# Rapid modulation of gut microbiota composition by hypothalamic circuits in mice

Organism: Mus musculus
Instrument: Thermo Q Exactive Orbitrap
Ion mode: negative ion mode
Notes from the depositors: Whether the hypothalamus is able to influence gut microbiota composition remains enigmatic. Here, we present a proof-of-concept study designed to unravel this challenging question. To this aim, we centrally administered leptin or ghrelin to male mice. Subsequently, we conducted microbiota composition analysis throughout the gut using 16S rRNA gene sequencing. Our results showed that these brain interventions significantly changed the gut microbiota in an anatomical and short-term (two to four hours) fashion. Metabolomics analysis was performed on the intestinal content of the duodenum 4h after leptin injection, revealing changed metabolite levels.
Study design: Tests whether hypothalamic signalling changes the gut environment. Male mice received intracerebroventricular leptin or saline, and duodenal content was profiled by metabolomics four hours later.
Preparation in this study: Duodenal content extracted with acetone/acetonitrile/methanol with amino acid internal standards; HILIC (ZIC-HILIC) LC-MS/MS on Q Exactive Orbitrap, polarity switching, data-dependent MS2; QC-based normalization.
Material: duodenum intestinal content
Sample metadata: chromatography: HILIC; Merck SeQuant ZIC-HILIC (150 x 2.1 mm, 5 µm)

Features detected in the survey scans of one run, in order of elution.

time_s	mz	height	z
551	136.8929	1.0e5	-
551	164.8334	6.4e4	-
551	369.2146	5.8e4	-
554	160.8364	1.9e5	-
554	92.9287	1.5e5	-
557	395.0963	7.9e5	-
557	217.0194	6.7e5	-
557	217.0216	6.1e5	-
557	146.0834	4.9e5	-
557	288.9750	3.1e5	-
557	165.8376	1.4e5	-
557	601.3198	1.2e5	-
557	420.5126	1.2e5	-
557	745.1730	9.5e4	-
560	462.9893	6.4e5	-
560	303.9796	5.2e5	-
560	464.9865	4.8e5	-
560	246.9824	4.7e5	-
560	460.9918	4.5e5	-
560	227.0658	4.4e5	-
560	299.9853	4.0e5	-
560	515.9921	3.3e5	-
560	215.0502	3.2e5	-
560	317.0646	2.6e5	-
560	295.1064	2.4e5	-
560	517.9889	2.2e5	-
560	258.8185	1.9e5	-
560	458.9950	1.8e5	-
560	513.9948	1.8e5	-
560	466.9830	1.8e5	-
560	219.8456	1.7e5	-
560	221.8429	1.6e5	-
560	519.9863	1.6e5	-
560	80.9945	1.6e5	-
560	256.8221	1.6e5	-
560	214.9964	1.2e5	-
560	80.9707	9.0e4	-
560	188.0574	7.9e4	-
560	125.8740	7.4e4	-
560	103.0410	7.1e4	-
560	82.9925	5.8e4	-
563	248.9794	9.0e5	-
563	259.8160	8.8e5	-
563	123.9505	8.7e5	-
563	301.9824	7.1e5	-
563	74.9404	6.1e5	-
563	108.9211	5.7e5	-
563	106.9239	5.4e5	-
563	193.8162	5.4e5	-
563	250.9762	5.2e5	-
563	91.9674	4.5e5	-
563	205.8404	3.5e5	-
563	356.9829	3.3e5	-
563	409.9860	2.7e5	-
563	330.4811	2.5e5	-
563	207.8372	2.4e5	-
563	305.9767	2.4e5	-
563	110.9181	1.9e5	-
563	327.4855	1.7e5	-
563	253.8271	1.5e5	-
563	146.9683	1.3e5	-
563	431.2149	1.3e5	-
563	261.8128	1.2e5	-
563	125.0023	9.5e4	-
567	208.9865	8.6e5	-
567	208.9352	8.3e5	-
567	432.1923	7.8e5	-
567	468.1688	6.7e5	-
567	80.9657	6.4e5	-
567	199.0200	5.0e5	-
567	225.0829	4.2e5	-
567	389.2466	3.9e5	-
567	210.9322	3.6e5	-
567	134.8959	3.4e5	-
567	153.8698	2.8e5	-
567	185.0229	2.4e5	-
567	155.8668	1.5e5	-
567	350.1487	1.4e5	-
567	84.9766	1.4e5	-
567	94.9259	1.2e5	-
567	164.0131	9.7e4	-
567	117.0229	8.2e4	-
570	166.8341	7.5e5	-
570	161.8436	5.7e5	1
570	257.0698	4.2e5	-
570	411.1831	4.2e5	-
570	291.0663	3.6e5	-
570	361.0907	3.3e5	-
570	267.1114	2.3e5	-
570	169.0516	2.0e5	-
570	162.8332	1.9e5	-
570	160.8363	1.9e5	-
570	271.9900	1.1e5	-
573	132.8691	7.8e5	-
573	454.2666	5.6e5	-
573	221.9033	4.5e5	-
573	415.2197	3.3e5	-
573	136.8644	2.4e5	-
573	211.0021	2.3e5	-
573	541.2977	1.6e5	-
